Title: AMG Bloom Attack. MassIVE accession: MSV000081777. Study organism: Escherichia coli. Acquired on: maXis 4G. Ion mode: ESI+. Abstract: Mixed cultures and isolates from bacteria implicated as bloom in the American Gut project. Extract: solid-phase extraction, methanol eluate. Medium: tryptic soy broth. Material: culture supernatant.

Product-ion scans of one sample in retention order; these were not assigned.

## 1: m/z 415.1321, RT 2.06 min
407.138 (7), 282.107 (5), 273.104 (5), 244.102 (10), 239.067 (11), 227.079 (24), 215.101 (5), 213.092 (9), 209.073 (3), 203.071 (8), 185.068 (5), 137.057 (8), 136.055 (100), 119.032 (6), 110.055 (5), 91.039 (7), 86.083 (6), 84.067 (4)

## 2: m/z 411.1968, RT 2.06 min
407.145 (3), 244.107 (2), 229.065 (2), 227.079 (8), 214.094 (11), 213.091 (100), 203.072 (5), 199.112 (4), 185.068 (2), 171.122 (7), 156.052 (2), 136.055 (26), 134.047 (2), 120.066 (2), 119.031 (2), 116.053 (7), 110.057 (2), 86.083 (5)

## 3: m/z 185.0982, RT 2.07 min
185.098 (100), 170.035 (1), 161.022 (1), 158.107 (1), 157.108 (17), 141.084 (1), 140.083 (9), 129.046 (2), 114.071 (5), 113.096 (1), 112.093 (8), 88.087 (1), 87.086 (3), 86.082 (50), 84.067 (1)

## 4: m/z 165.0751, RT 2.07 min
165.075 (100), 149.050 (1), 148.078 (1), 147.065 (3), 146.054 (1), 144.089 (1), 124.067 (1), 123.070 (16), 122.063 (26), 122.017 (1), 121.057 (4), 120.059 (2), 110.035 (1), 107.045 (1), 96.064 (1), 95.059 (1), 84.946 (1), 82.051 (1)

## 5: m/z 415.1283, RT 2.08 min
407.139 (10), 296.102 (8), 287.092 (4), 282.103 (7), 273.100 (5), 244.100 (10), 239.063 (11), 227.075 (15), 213.089 (10), 203.070 (7), 157.069 (6), 137.058 (9), 136.053 (100), 128.084 (4), 119.029 (7), 91.039 (7), 86.082 (7), 76.027 (7)

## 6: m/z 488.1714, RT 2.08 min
488.173 (78), 406.167 (13), 342.131 (23), 341.126 (79), 339.140 (8), 246.095 (15), 245.088 (100), 244.089 (92), 218.100 (10), 217.097 (59), 216.087 (13), 147.053 (27), 130.042 (20), 126.033 (7), 120.061 (55), 110.052 (7), 98.044 (8), 86.082 (13)

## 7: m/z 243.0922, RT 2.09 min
243.093 (15), 228.062 (6), 226.087 (24), 225.085 (95), 217.095 (25), 198.098 (20), 197.095 (90), 147.088 (13), 130.062 (12), 130.027 (13), 129.081 (9), 129.041 (7), 120.061 (15), 114.070 (5), 87.083 (8), 86.081 (100), 84.066 (15), 84.029 (50)

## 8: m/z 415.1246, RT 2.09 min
407.135 (11), 379.148 (4), 355.116 (5), 296.099 (4), 273.100 (5), 244.097 (15), 239.060 (15), 227.075 (26), 213.087 (13), 203.069 (4), 157.071 (6), 137.054 (10), 136.052 (100), 128.085 (6), 119.027 (11), 115.067 (5), 91.038 (5), 86.081 (7)

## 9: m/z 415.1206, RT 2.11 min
407.130 (12), 379.140 (5), 296.095 (4), 273.096 (7), 244.095 (13), 239.060 (12), 227.072 (28), 213.084 (9), 203.065 (7), 185.060 (7), 157.069 (4), 137.054 (8), 136.051 (100), 128.083 (4), 119.024 (7), 110.050 (8), 91.038 (4), 76.025 (5)

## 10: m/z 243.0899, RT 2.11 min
243.090 (9), 225.084 (82), 217.094 (34), 198.091 (12), 197.093 (100), 158.064 (8), 154.047 (8), 152.082 (8), 147.083 (17), 130.059 (8), 130.026 (11), 129.077 (11), 129.042 (12), 120.060 (41), 87.083 (8), 86.080 (95), 84.064 (27), 84.029 (48)

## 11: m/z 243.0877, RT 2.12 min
228.065 (10), 226.085 (24), 225.080 (98), 218.089 (12), 217.094 (100), 209.087 (14), 197.091 (96), 147.083 (26), 147.050 (12), 141.040 (14), 130.060 (19), 130.029 (15), 129.078 (35), 120.056 (50), 86.080 (94), 84.064 (38), 84.028 (70), 81.017 (10)

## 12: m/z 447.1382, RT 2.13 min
447.138 (100), 343.119 (10), 342.117 (48), 317.126 (9), 316.124 (80), 229.055 (42), 219.090 (18), 211.102 (25), 201.065 (22), 183.113 (39), 181.061 (8), 173.077 (4), 129.076 (5), 116.047 (7), 110.049 (14), 104.032 (36), 86.079 (40), 84.063 (5)

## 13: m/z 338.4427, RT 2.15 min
312.088 (15), 298.093 (14), 274.096 (14), 266.105 (11), 245.116 (11), 245.079 (11), 244.115 (100), 240.077 (18), 226.081 (27), 217.088 (16), 184.070 (10), 147.082 (22), 130.059 (13), 129.075 (23), 120.055 (11), 110.048 (68), 104.031 (8), 84.063 (30)

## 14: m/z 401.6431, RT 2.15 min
396.179 (12), 299.145 (25), 281.138 (9), 261.069 (10), 245.081 (12), 244.078 (100), 233.080 (8), 227.056 (16), 200.097 (5), 183.110 (7), 182.092 (5), 181.096 (8), 155.085 (6), 147.045 (31), 136.047 (22), 130.022 (13), 129.075 (19), 84.063 (40)

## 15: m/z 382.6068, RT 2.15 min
363.102 (29), 342.112 (13), 315.087 (14), 266.069 (14), 259.021 (24), 245.117 (12), 244.115 (100), 217.084 (23), 196.019 (39), 195.036 (29), 185.053 (14), 167.046 (40), 155.060 (14), 147.082 (13), 110.048 (35), 102.033 (17), 84.062 (12), 84.026 (22)

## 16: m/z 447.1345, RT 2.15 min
447.135 (100), 378.124 (7), 366.126 (9), 343.117 (8), 342.114 (48), 317.123 (12), 316.121 (78), 229.053 (38), 219.087 (15), 211.100 (23), 201.065 (24), 183.110 (33), 181.059 (7), 116.046 (10), 110.049 (15), 104.030 (38), 86.078 (48), 84.062 (8)

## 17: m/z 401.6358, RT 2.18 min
396.171 (11), 300.143 (4), 299.140 (24), 282.117 (4), 281.133 (8), 261.064 (10), 245.076 (11), 244.074 (100), 233.076 (7), 227.051 (17), 183.107 (5), 181.093 (6), 147.043 (29), 136.044 (20), 130.020 (10), 129.073 (12), 115.060 (4), 84.061 (30)

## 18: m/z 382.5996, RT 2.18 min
363.095 (15), 342.104 (11), 277.023 (10), 259.016 (26), 245.113 (11), 244.110 (100), 217.083 (20), 213.038 (9), 196.016 (28), 195.032 (26), 185.050 (15), 167.044 (40), 147.079 (14), 129.073 (10), 110.046 (22), 102.031 (16), 84.061 (12), 84.025 (19)

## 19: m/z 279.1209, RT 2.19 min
270.118 (4), 256.106 (10), 231.100 (2), 230.096 (27), 212.090 (6), 208.109 (5), 197.119 (3), 185.122 (5), 183.106 (3), 130.073 (3), 129.071 (45), 120.053 (4), 117.045 (5), 116.043 (100), 86.076 (24), 85.064 (2), 84.061 (23), 84.024 (7)

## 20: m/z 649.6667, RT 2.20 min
649.666 (87), 542.138 (8), 541.637 (13), 493.123 (22), 459.136 (6), 413.063 (16), 363.093 (10), 349.078 (10), 315.100 (18), 314.097 (100), 285.036 (19), 266.061 (7), 235.063 (13), 221.051 (22), 217.068 (34), 193.061 (8), 110.045 (11), 84.025 (7)

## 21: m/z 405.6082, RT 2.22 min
391.099 (7), 292.056 (6), 245.070 (6), 244.068 (44), 227.046 (4), 181.050 (14), 147.039 (13), 147.006 (13), 137.044 (7), 136.041 (100), 130.017 (6), 129.069 (13), 120.050 (8), 119.019 (8), 91.031 (8), 86.074 (8), 84.059 (5), 84.023 (4)

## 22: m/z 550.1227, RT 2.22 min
550.123 (41), 534.123 (5), 533.120 (28), 532.116 (100), 443.090 (8), 401.138 (4), 347.105 (5), 314.127 (5), 234.049 (19), 227.056 (20), 201.072 (9), 193.012 (11), 173.084 (11), 165.024 (14), 147.038 (6), 137.036 (21), 110.043 (53), 86.074 (13)

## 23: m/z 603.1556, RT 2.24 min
603.156 (100), 504.114 (6), 457.125 (2), 408.091 (2), 407.085 (12), 360.097 (5), 261.055 (3), 245.068 (9), 244.065 (75), 233.067 (7), 227.043 (5), 197.076 (10), 169.089 (11), 147.037 (20), 136.039 (12), 130.016 (7), 126.022 (2), 98.034 (2)

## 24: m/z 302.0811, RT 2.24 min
261.056 (27), 245.069 (17), 244.065 (90), 233.067 (38), 227.043 (49), 215.073 (17), 197.076 (100), 169.089 (43), 147.038 (42), 137.042 (13), 136.039 (99), 130.015 (88), 129.070 (13), 110.042 (11), 102.027 (11), 98.034 (12), 86.073 (14), 84.022 (77)

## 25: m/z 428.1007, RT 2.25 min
397.057 (22), 380.068 (100), 363.077 (14), 314.085 (19), 296.079 (23), 269.033 (56), 266.051 (17), 252.011 (14), 235.055 (13), 217.060 (43), 183.100 (19), 166.016 (20), 155.051 (20), 110.041 (65), 104.024 (14), 101.043 (22), 86.072 (26), 84.021 (26)

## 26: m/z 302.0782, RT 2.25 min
261.051 (40), 245.066 (17), 244.062 (84), 233.064 (46), 227.042 (46), 215.068 (23), 197.075 (100), 183.063 (16), 169.087 (48), 147.035 (32), 136.038 (88), 130.014 (90), 129.066 (16), 116.037 (16), 98.032 (15), 86.072 (77), 84.057 (17), 84.021 (76)

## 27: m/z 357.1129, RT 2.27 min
342.155 (22), 339.108 (35), 325.132 (11), 261.071 (20), 228.106 (16), 227.079 (19), 226.055 (94), 213.087 (25), 198.069 (17), 183.099 (11), 148.018 (94), 130.013 (33), 129.066 (93), 115.053 (21), 102.025 (30), 86.072 (100), 84.057 (37), 84.020 (59)

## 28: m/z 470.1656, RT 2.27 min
470.166 (100), 367.131 (12), 359.092 (9), 358.116 (7), 357.114 (49), 339.144 (16), 324.137 (9), 302.086 (25), 260.087 (16), 211.084 (33), 197.074 (8), 183.097 (32), 169.086 (17), 155.038 (10), 147.035 (24), 130.013 (12), 127.051 (9), 86.072 (27)

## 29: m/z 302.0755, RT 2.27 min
261.051 (15), 244.060 (34), 233.063 (11), 227.040 (14), 197.073 (44), 187.056 (22), 183.062 (36), 141.062 (12), 136.037 (19), 130.014 (24), 129.065 (17), 127.087 (19), 120.048 (10), 116.039 (16), 87.075 (9), 86.072 (100), 84.056 (24), 84.020 (26)

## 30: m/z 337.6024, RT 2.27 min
299.124 (28), 282.103 (5), 281.117 (7), 261.051 (8), 244.096 (10), 233.063 (6), 182.078 (4), 181.080 (11), 155.074 (5), 136.037 (48), 129.066 (31), 120.047 (18), 119.015 (5), 116.038 (100), 110.039 (9), 101.079 (5), 86.072 (11), 84.057 (49)

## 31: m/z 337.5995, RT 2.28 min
299.121 (34), 281.118 (6), 261.048 (8), 244.096 (8), 244.057 (7), 233.060 (10), 183.060 (7), 182.080 (6), 181.080 (13), 155.072 (6), 136.036 (38), 129.064 (31), 120.046 (23), 117.037 (6), 116.036 (100), 110.040 (12), 86.072 (15), 84.056 (52)

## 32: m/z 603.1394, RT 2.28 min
603.138 (100), 504.101 (8), 408.078 (2), 407.073 (12), 360.088 (6), 314.081 (5), 261.046 (2), 245.061 (7), 244.058 (66), 233.061 (5), 227.037 (4), 217.056 (3), 197.071 (8), 169.084 (10), 147.033 (14), 136.036 (9), 130.012 (5), 110.039 (2)

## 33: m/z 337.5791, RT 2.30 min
268.086 (4), 262.048 (2), 261.045 (13), 245.059 (10), 244.056 (100), 233.059 (21), 227.035 (12), 171.061 (16), 147.032 (19), 144.077 (4), 143.075 (75), 136.035 (14), 130.011 (15), 129.064 (3), 116.035 (6), 115.052 (3), 84.055 (4), 84.019 (8)

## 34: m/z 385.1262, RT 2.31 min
385.126 (11), 367.121 (1), 339.136 (3), 273.080 (4), 272.077 (36), 268.083 (6), 255.055 (1), 254.072 (1), 240.097 (2), 216.075 (9), 215.073 (100), 171.060 (3), 169.081 (3), 155.033 (18), 143.074 (2), 128.049 (1), 127.047 (19), 86.069 (9)

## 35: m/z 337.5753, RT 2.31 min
268.083 (5), 262.047 (2), 261.043 (13), 245.058 (9), 244.054 (100), 234.059 (2), 233.056 (18), 227.033 (10), 202.058 (2), 171.060 (16), 147.031 (19), 144.076 (4), 143.074 (68), 136.034 (10), 130.009 (15), 115.051 (2), 101.039 (2), 84.018 (7)

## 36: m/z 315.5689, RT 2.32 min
272.052 (50), 240.062 (40), 227.033 (17), 222.054 (17), 201.062 (79), 200.090 (21), 197.067 (22), 169.080 (18), 155.070 (20), 147.030 (22), 130.010 (65), 129.062 (100), 120.044 (74), 112.077 (24), 102.023 (25), 86.069 (38), 84.054 (62), 84.018 (65)

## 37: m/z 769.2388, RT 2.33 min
766.112 (1), 387.127 (3), 386.125 (21), 385.123 (100), 339.132 (1), 273.077 (2), 272.074 (18), 268.081 (2), 255.053 (1), 254.068 (2), 226.083 (2), 216.073 (7), 215.071 (62), 171.059 (1), 169.080 (2), 155.032 (12), 127.046 (6), 86.068 (2)

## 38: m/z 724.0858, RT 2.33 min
724.085 (100), 722.089 (20), 619.077 (25), 601.070 (15), 508.079 (20), 438.067 (20), 437.064 (90), 428.078 (38), 288.027 (11), 253.038 (11), 217.013 (42), 207.048 (20), 189.027 (17), 185.033 (21), 171.021 (13), 167.029 (16), 157.047 (16), 120.042 (28)

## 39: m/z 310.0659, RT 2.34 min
310.067 (2), 300.074 (3), 286.072 (8), 245.052 (13), 244.086 (100), 226.082 (9), 217.063 (16), 199.052 (2), 147.064 (17), 130.044 (9), 129.059 (10), 120.041 (17), 116.032 (2), 106.013 (3), 105.021 (3), 104.018 (79), 101.073 (2), 84.053 (16)

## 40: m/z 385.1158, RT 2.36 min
385.116 (10), 367.111 (1), 339.126 (3), 286.081 (1), 273.072 (4), 272.069 (34), 268.076 (5), 254.063 (1), 240.091 (1), 216.070 (8), 215.067 (100), 171.055 (3), 169.077 (3), 155.029 (13), 143.069 (2), 127.044 (14), 86.067 (7)

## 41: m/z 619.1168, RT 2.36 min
619.120 (100), 391.104 (8), 376.043 (9), 342.071 (14), 341.068 (83), 279.023 (5), 245.047 (6), 244.083 (28), 244.048 (28), 229.024 (5), 217.059 (7), 201.037 (5), 147.063 (8), 147.026 (8), 130.042 (4), 129.058 (6), 120.040 (12), 104.017 (12)

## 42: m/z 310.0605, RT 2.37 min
310.062 (4), 286.067 (9), 245.080 (12), 245.046 (13), 244.082 (100), 238.049 (3), 226.078 (10), 217.059 (19), 199.046 (3), 181.036 (3), 147.062 (20), 130.040 (9), 129.058 (14), 120.039 (16), 116.029 (7), 105.019 (4), 104.016 (86), 84.051 (19)

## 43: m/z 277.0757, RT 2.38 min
244.045 (65), 227.024 (36), 212.073 (9), 211.071 (100), 197.061 (13), 190.076 (13), 183.085 (44), 181.073 (7), 169.075 (24), 147.026 (21), 130.004 (48), 129.057 (10), 115.047 (17), 101.037 (7), 98.026 (8), 86.066 (87), 84.051 (7), 84.015 (46)

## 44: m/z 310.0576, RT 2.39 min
300.064 (3), 286.065 (7), 279.015 (3), 245.059 (14), 244.080 (100), 226.074 (8), 217.058 (16), 201.049 (3), 199.041 (3), 155.065 (3), 147.060 (19), 130.040 (16), 129.057 (15), 120.038 (19), 116.029 (9), 104.015 (81), 101.071 (3), 84.050 (17)

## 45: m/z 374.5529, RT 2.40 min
245.061 (15), 244.078 (100), 242.992 (4), 233.011 (41), 226.073 (8), 217.055 (19), 215.007 (11), 185.025 (31), 168.023 (5), 167.021 (63), 147.059 (12), 130.038 (6), 129.055 (7), 120.037 (6), 104.015 (8), 102.018 (7), 84.050 (8), 84.013 (8)

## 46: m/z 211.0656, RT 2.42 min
211.066 (100), 195.019 (3), 194.041 (1), 184.083 (1), 183.081 (9), 166.063 (1), 155.096 (1), 155.019 (1), 154.016 (13), 153.008 (2), 138.075 (5), 137.018 (1), 127.039 (1), 114.049 (4), 109.038 (1), 98.023 (2), 86.064 (9)

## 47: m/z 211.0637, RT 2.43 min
211.064 (100), 195.019 (1), 194.041 (1), 184.082 (1), 183.079 (12), 167.089 (1), 166.062 (1), 155.095 (4), 155.021 (1), 154.015 (13), 153.007 (2), 138.074 (7), 137.019 (1), 127.037 (1), 114.047 (3), 98.022 (5), 87.065 (1), 86.063 (12)

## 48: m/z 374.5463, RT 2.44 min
245.075 (12), 245.055 (15), 244.073 (100), 233.008 (37), 217.050 (23), 215.003 (13), 185.021 (28), 167.018 (78), 147.056 (14), 130.036 (13), 129.051 (13), 122.014 (10), 120.035 (12), 116.027 (20), 104.013 (16), 86.063 (13), 84.049 (14), 84.012 (16)

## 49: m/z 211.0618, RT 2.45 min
211.062 (100), 209.042 (1), 195.017 (1), 194.043 (2), 184.079 (1), 183.078 (12), 155.091 (4), 155.017 (1), 154.012 (12), 153.005 (1), 138.074 (8), 137.015 (1), 127.037 (1), 126.080 (1), 123.056 (1), 114.046 (4), 98.020 (5), 86.063 (12)

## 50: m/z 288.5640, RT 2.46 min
252.053 (6), 251.050 (48), 224.069 (4), 223.066 (38), 211.061 (2), 206.047 (3), 183.076 (2), 179.066 (2), 178.063 (22), 161.045 (3), 138.011 (4), 117.027 (3), 116.024 (74), 111.029 (5), 110.027 (100), 95.022 (3), 86.062 (25), 83.027 (4)

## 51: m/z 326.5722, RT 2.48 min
310.086 (16), 245.031 (9), 244.030 (100), 227.011 (15), 213.073 (19), 211.059 (3), 197.048 (16), 191.069 (5), 186.093 (4), 185.089 (42), 183.075 (4), 169.065 (21), 147.016 (21), 129.996 (14), 128.055 (10), 115.038 (3), 86.061 (36), 84.010 (6)

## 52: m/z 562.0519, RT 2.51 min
562.049 (4), 361.047 (2), 360.042 (14), 315.999 (7), 245.008 (2), 244.025 (3), 230.060 (11), 230.017 (2), 229.057 (100), 226.022 (2), 203.017 (7), 185.014 (11), 175.033 (7), 157.030 (2), 141.006 (3), 130.030 (8), 104.008 (10), 86.060 (3)

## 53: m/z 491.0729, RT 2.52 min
374.009 (1), 344.033 (5), 328.080 (1), 263.025 (5), 245.021 (2), 236.044 (1), 235.042 (11), 230.058 (12), 229.055 (100), 227.005 (1), 217.039 (2), 199.021 (2), 183.070 (1), 137.019 (2), 136.016 (25), 120.028 (3), 118.997 (1)

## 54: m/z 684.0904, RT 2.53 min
684.091 (17), 682.049 (4), 456.088 (9), 455.085 (35), 427.102 (8), 357.062 (5), 356.060 (30), 329.037 (7), 244.028 (6), 243.026 (44), 231.013 (9), 230.012 (100), 216.046 (4), 215.044 (28), 212.993 (5), 185.083 (3), 133.001 (2), 86.058 (16)

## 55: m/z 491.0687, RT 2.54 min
374.006 (2), 345.033 (1), 344.029 (8), 263.022 (7), 246.025 (2), 245.019 (14), 236.043 (1), 235.040 (10), 230.056 (11), 229.053 (100), 227.002 (3), 217.037 (3), 199.018 (3), 154.005 (1), 137.017 (2), 136.015 (23), 120.027 (6), 86.058 (2)

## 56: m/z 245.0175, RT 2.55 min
245.018 (100), 218.039 (2), 217.036 (12), 172.034 (6), 170.021 (1), 155.006 (4), 154.004 (33), 152.997 (5), 148.008 (2), 137.008 (2), 130.990 (1), 126.021 (3), 125.013 (2), 121.028 (1), 120.026 (31), 103.008 (2), 98.014 (3), 86.056 (1)

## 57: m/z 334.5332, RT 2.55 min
309.010 (9), 229.051 (62), 229.021 (9), 212.008 (48), 202.037 (8), 201.032 (100), 194.988 (8), 184.024 (15), 167.006 (23), 166.006 (9), 156.030 (16), 143.054 (14), 141.039 (17), 125.013 (11), 120.028 (11), 116.017 (14), 110.021 (14), 86.056 (63)

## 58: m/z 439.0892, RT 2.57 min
439.089 (79), 327.059 (7), 326.058 (43), 325.081 (9), 324.079 (56), 296.097 (4), 230.052 (5), 229.049 (40), 215.038 (2), 213.057 (2), 212.049 (12), 211.047 (100), 184.068 (6), 183.064 (60), 125.997 (4), 116.016 (21), 98.014 (6), 86.056 (40)

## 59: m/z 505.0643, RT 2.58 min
277.024 (3), 250.044 (2), 249.042 (11), 230.049 (12), 229.047 (100), 183.064 (2), 137.015 (2), 136.011 (23), 118.992 (1), 86.055 (6)

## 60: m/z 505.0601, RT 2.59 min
277.022 (4), 250.043 (2), 249.040 (10), 230.048 (12), 230.003 (7), 229.045 (100), 226.010 (2), 183.063 (2), 137.013 (2), 136.010 (18), 118.992 (2), 86.055 (6)

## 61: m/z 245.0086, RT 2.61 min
245.009 (100), 227.995 (1), 217.027 (7), 172.029 (4), 155.002 (2), 153.998 (39), 152.990 (4), 137.002 (2), 130.984 (1), 126.016 (1), 125.010 (2), 121.025 (5), 120.021 (57), 105.017 (1), 103.005 (1), 99.016 (1), 98.012 (10), 91.009 (1)

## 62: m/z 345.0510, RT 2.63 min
319.055 (4), 252.029 (10), 251.027 (85), 234.009 (6), 230.043 (8), 229.042 (72), 224.048 (9), 223.045 (56), 217.042 (6), 183.058 (5), 179.048 (4), 178.046 (30), 165.980 (8), 137.999 (5), 116.013 (40), 111.017 (5), 110.017 (100), 86.054 (31)

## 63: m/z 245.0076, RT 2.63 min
245.008 (100), 217.027 (6), 200.005 (1), 198.080 (2), 197.032 (2), 187.978 (1), 172.026 (4), 154.998 (3), 153.999 (24), 152.989 (2), 147.999 (1), 137.002 (2), 125.010 (1), 121.027 (4), 120.021 (41), 111.978 (1), 103.002 (2), 98.013 (8)

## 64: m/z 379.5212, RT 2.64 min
345.016 (12), 344.013 (72), 326.012 (21), 268.033 (57), 245.008 (70), 229.006 (36), 226.991 (59), 217.027 (87), 199.009 (22), 183.022 (15), 171.029 (47), 169.014 (12), 143.047 (55), 141.032 (15), 120.021 (35), 118.028 (100), 102.004 (50), 84.003 (21)

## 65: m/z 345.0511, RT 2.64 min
252.029 (7), 251.025 (73), 234.009 (6), 230.044 (7), 229.042 (56), 224.048 (6), 223.046 (50), 217.043 (7), 211.041 (4), 206.029 (5), 183.059 (8), 178.046 (29), 165.979 (9), 137.998 (7), 116.013 (39), 111.020 (5), 110.016 (100), 86.054 (23)

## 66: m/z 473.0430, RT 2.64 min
473.043 (7), 377.044 (1), 376.038 (7), 342.015 (2), 263.010 (1), 246.011 (2), 245.008 (10), 231.048 (1), 230.044 (12), 229.042 (100), 218.031 (2), 217.027 (16), 183.060 (2), 120.021 (6), 86.053 (3)

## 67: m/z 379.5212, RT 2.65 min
345.013 (15), 344.014 (64), 326.010 (21), 316.011 (11), 268.034 (48), 245.008 (59), 229.006 (27), 226.990 (56), 217.026 (76), 199.010 (22), 194.028 (11), 171.028 (44), 169.013 (13), 143.047 (51), 120.021 (34), 118.028 (100), 102.004 (55), 84.003 (22)

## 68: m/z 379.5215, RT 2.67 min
344.012 (62), 326.012 (19), 268.036 (57), 245.008 (64), 229.042 (23), 229.004 (31), 226.992 (54), 217.027 (88), 199.010 (34), 194.027 (15), 183.022 (15), 171.028 (44), 169.049 (16), 143.047 (76), 120.022 (51), 118.028 (100), 102.004 (51), 84.003 (23)

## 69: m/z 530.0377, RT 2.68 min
530.038 (14), 400.010 (1), 399.008 (4), 377.041 (2), 376.039 (8), 371.026 (1), 303.005 (2), 302.002 (12), 284.000 (3), 274.020 (4), 245.008 (2), 230.045 (13), 229.043 (100), 217.027 (1), 156.007 (2), 155.005 (21), 127.024 (15), 120.021 (5)

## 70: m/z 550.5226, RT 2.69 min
399.007 (4), 365.040 (19), 360.014 (4), 337.058 (12), 263.011 (9), 252.010 (5), 245.009 (9), 235.028 (18), 231.003 (11), 230.001 (100), 217.027 (14), 212.982 (9), 183.059 (10), 155.005 (21), 136.009 (30), 132.995 (5), 127.023 (4), 120.022 (5)

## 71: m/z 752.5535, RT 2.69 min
748.974 (15), 654.045 (22), 653.043 (57), 635.044 (14), 588.016 (27), 453.022 (24), 344.014 (40), 339.995 (31), 245.007 (14), 229.043 (29), 229.004 (13), 226.992 (20), 226.008 (34), 217.027 (28), 215.034 (100), 199.010 (23), 198.026 (12), 183.059 (14)

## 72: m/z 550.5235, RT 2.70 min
366.041 (4), 365.040 (20), 360.015 (4), 337.059 (14), 263.010 (8), 245.008 (8), 240.053 (4), 235.029 (18), 231.004 (12), 230.001 (100), 217.028 (16), 212.983 (9), 183.059 (10), 155.005 (19), 136.008 (30), 132.995 (5), 127.024 (5), 120.021 (5)

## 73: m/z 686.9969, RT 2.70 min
685.034 (28), 684.038 (14), 533.958 (9), 440.036 (32), 331.015 (11), 308.994 (7), 287.979 (10), 230.046 (10), 229.043 (100), 217.985 (11), 216.976 (22), 211.999 (17), 207.012 (8), 188.996 (11), 185.000 (8), 183.060 (9), 167.000 (11), 120.022 (12)

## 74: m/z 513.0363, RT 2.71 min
472.063 (5), 455.044 (12), 427.063 (3), 342.014 (11), 292.023 (5), 245.997 (13), 244.994 (100), 226.992 (6), 217.027 (13), 199.047 (15), 195.018 (6), 171.066 (27), 167.036 (3), 125.993 (5), 120.022 (16), 101.021 (4), 86.054 (4), 84.003 (7)
